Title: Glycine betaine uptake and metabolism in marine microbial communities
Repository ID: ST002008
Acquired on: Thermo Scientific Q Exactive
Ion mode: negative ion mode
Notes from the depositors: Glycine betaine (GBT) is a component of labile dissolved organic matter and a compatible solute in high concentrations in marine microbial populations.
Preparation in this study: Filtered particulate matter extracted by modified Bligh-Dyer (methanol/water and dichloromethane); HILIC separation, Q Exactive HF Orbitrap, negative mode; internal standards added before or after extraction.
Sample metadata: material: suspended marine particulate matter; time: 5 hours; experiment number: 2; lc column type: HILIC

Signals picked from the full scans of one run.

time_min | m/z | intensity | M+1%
3.29 | 133.051 | 5.0e5 | -
3.29 | 171.067 | 4.8e5 | -
3.29 | 130.040 | 4.2e5 | -
3.29 | 135.067 | 2.5e5 | -
3.29 | 144.056 | 1.7e5 | -
3.29 | 61.009 | 1.7e5 | -
3.29 | 239.106 | 1.3e5 | -
3.29 | 87.019 | 9.1e4 | -
3.30 | 61.017 | 5.4e5 | -
3.32 | 60.979 | 2.9e5 | -
3.32 | 194.905 | 2.7e5 | -
3.32 | 228.932 | 2.1e5 | -
3.32 | 100.003 | 1.3e5 | -
3.35 | 166.017 | 2.0e5 | -
3.35 | 171.102 | 1.1e5 | -
3.35 | 325.184 | 1.1e5 | -
3.36 | 60.869 | 7.7e5 | -
3.38 | 92.049 | 1.9e5 | -
3.38 | 281.248 | 1.0e5 | -
3.39 | 560.875 | 1.9e5 | -
3.39 | 114.018 | 1.9e5 | -
3.39 | 122.035 | 1.7e5 | -
3.39 | 111.019 | 1.1e5 | -
3.42 | 125.034 | 3.1e5 | -
3.42 | 177.077 | 1.8e5 | -
3.42 | 108.019 | 1.5e5 | -
3.42 | 134.071 | 1.4e5 | -
3.42 | 108.055 | 1.4e5 | -
3.44 | 82.953 | 7.3e5 | -
3.44 | 141.000 | 1.3e5 | -
3.46 | 84.950 | 2.9e5 | -
3.46 | 137.035 | 2.1e5 | -
3.46 | 175.062 | 1.0e5 | -
3.49 | 110.975 | 3.8e5 | -
3.50 | 157.011 | 1.4e5 | -
3.50 | 95.013 | 1.3e5 | -
3.52 | 60.973 | 1.6e5 | -
3.53 | 60.869 | 6.2e5 | -
3.55 | 60.979 | 3.8e5 | -
3.55 | 61.036 | 3.6e5 | -
